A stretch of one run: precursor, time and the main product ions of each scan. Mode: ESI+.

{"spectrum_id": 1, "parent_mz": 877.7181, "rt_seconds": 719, "moz": [265.2530,575.5040,576.5026,577.5175,578.5200,579.5235,580.5372,602.5184,603.5332,604.5365,605.5483,606.5605,860.7759,877.7222], "ab": [0.02,0.06,0.07,0.61,1.00,0.05,0.04,0.02,0.37,0.64,0.02,0.01,0.04,0.18]}

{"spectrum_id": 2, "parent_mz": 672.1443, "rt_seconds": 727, "moz": [57.0725,81.0717,123.1227,547.0224,635.0897,635.5977,672.1425], "ab": [0.01,0.01,0.04,0.01,0.07,0.17,1.00]}

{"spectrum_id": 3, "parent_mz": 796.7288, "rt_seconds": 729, "moz": [132.1409,184.0719,495.4433,496.4455,497.4369,521.4666,522.4510,522.4722,523.4695,524.4790,525.4988,537.4809,537.5105,549.4909,549.5107,550.4879,550.5107,551.4988,553.5181,578.5266,579.5041,579.5290,607.5554,613.5635,701.2841,745.5291,747.5074,763.5384,779.5365,794.1892,796.7317], "ab": [0.01,0.02,0.06,0.06,0.03,0.02,0.03,0.02,0.60,0.05,0.01,0.02,0.01,0.01,0.01,0.03,0.02,0.29,0.01,0.01,0.02,0.04,0.01,0.01,0.01,0.01,0.01,0.02,0.02,0.01,1.00]}

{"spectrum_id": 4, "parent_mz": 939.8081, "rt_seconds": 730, "moz": [59.0637,575.4972,592.5513,597.4901,599.5273,601.4919,601.5023,601.5473,627.5294,640.5251,651.5385,657.5959,854.7064,854.7333,855.7081,856.7459,857.7350,879.7284,881.7562,922.8077,939.8137], "ab": [0.02,0.01,0.01,0.01,0.01,0.01,0.01,0.01,0.01,0.02,0.01,0.01,0.08,0.14,0.01,0.01,0.03,0.11,0.24,0.02,1.00]}

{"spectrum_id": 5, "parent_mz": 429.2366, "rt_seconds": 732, "moz": [88.1135,100.1097,102.1283,103.1308,121.0669,165.0868,165.0986,271.1508,272.1541,300.1469,308.9586,368.9475,368.9773,369.1183], "ab": [0.58,0.12,0.10,0.24,0.19,0.39,0.07,0.17,0.91,0.88,0.31,0.56,0.22,1.00]}

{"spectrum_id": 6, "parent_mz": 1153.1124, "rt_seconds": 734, "moz": [262.2533,264.2716,502.4906,528.5080,575.5217,586.5980,588.6164,612.6044,614.6238,616.6468,634.6567,745.7112,784.7520,812.7797,833.5021,868.8477,870.8635,872.7834,872.8585,872.8879,874.7902,881.7630,882.8408,888.8669,896.8785,898.8884,903.7382,914.8914,985.7438,1057.7634,1069.8026,1092.9062,1135.9816], "ab": [0.04,0.09,0.02,0.07,0.02,0.05,0.04,0.08,0.21,0.02,0.03,0.05,0.35,0.12,0.03,0.67,1.00,0.02,0.05,0.10,0.02,0.02,0.02,0.07,0.82,0.10,0.02,0.05,0.05,0.03,0.02,0.04,0.05]}

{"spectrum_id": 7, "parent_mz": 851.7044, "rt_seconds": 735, "moz": [549.4869,550.4886,551.4990,552.5042,569.4488,571.4694,575.5037,576.4975,577.5161,578.5193,579.5223,580.5306,595.4636,605.5458,606.5507,851.7073], "ab": [0.02,0.03,0.10,0.16,0.01,0.01,0.01,0.01,0.19,0.36,0.01,0.01,0.01,0.01,0.02,1.00]}

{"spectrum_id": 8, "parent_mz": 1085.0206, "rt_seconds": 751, "moz": [601.5150,603.5322,785.7324,787.7487,813.7588,1067.9889,1085.0128], "ab": [0.16,0.02,0.21,0.17,0.01,0.03,1.00]}

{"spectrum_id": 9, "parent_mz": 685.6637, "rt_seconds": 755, "moz": [88.1126,123.1184,341.0102,383.3210,398.3249,411.3514,412.3147,412.3419,413.2633,440.3853,467.3536,467.4099,468.4142,570.4018,649.1159,668.4496,683.4533,685.6574], "ab": [0.01,0.01,0.01,0.01,0.01,0.01,0.01,0.02,0.01,0.04,0.01,0.02,0.06,0.01,0.04,0.01,0.01,1.00]}

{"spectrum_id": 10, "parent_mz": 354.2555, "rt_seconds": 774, "moz": [57.0753,73.0318,84.0800,87.0460,88.1135,102.1290,103.0750,107.9628,116.1455,117.0186,121.0653,142.0964,143.1078,161.0461,170.0819,186.9908,189.9749,207.1008,210.1214,211.1031,221.1305,225.1112,251.9647,252.1690,266.0264,268.9962,271.1429,271.9674,294.0323,294.0645,295.1983,312.1854,319.2262,337.1508,337.2278,354.2586], "ab": [0.02,0.01,0.01,0.03,0.60,0.03,0.03,0.01,0.01,0.07,0.02,0.02,0.04,0.02,0.01,0.01,0.01,0.07,0.04,0.02,0.02,0.05,0.02,0.04,0.02,0.02,0.02,0.03,0.05,0.01,0.03,0.02,0.09,0.04,0.11,1.00]}

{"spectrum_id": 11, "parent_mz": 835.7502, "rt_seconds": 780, "moz": [445.2005,535.4735,536.4601,536.4810,537.4911,538.4879,538.5224,547.4677,547.4844,548.4752,549.4818,550.4849,561.4862,562.4927,563.5031,564.5016,564.5366,575.5001,576.5060,577.5178,578.5206,590.5220,590.5726,652.5858,652.6157,715.4096,715.4563,748.4835,775.4548,775.4884,776.5821,835.7509], "ab": [0.02,0.05,0.02,0.05,0.03,0.06,0.01,0.01,0.01,0.02,0.03,0.04,0.05,0.10,0.03,0.05,0.02,0.03,0.11,0.01,0.03,0.02,0.01,0.01,0.01,0.01,0.12,0.01,0.01,0.04,0.03,1.00]}

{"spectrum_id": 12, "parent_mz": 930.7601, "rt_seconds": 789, "moz": [100.1125,575.4977,577.5184,601.5137,602.5239,603.5342,604.5296,605.5432,629.5470,630.5485,631.5621,632.5685,633.5732,657.5813,895.7689,913.8120,930.7583], "ab": [0.02,0.02,0.02,0.13,0.03,0.44,0.03,0.08,0.15,0.05,0.77,0.03,0.18,0.03,0.02,0.08,1.00]}

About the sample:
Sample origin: Homo sapiens
Study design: Study of how chronic exercise training and an acute exercise session affect metabolic risk factors and adipose tissue in overweight adults. Adipose tissue was sampled before and one hour after a 1 h exercise session. Pooled plasma, lipid standards and experiment pools serve as controls.
Method: QTOF positive mode
Material: subcutaneous adipose tissue
Treatment: before acute exercise
Data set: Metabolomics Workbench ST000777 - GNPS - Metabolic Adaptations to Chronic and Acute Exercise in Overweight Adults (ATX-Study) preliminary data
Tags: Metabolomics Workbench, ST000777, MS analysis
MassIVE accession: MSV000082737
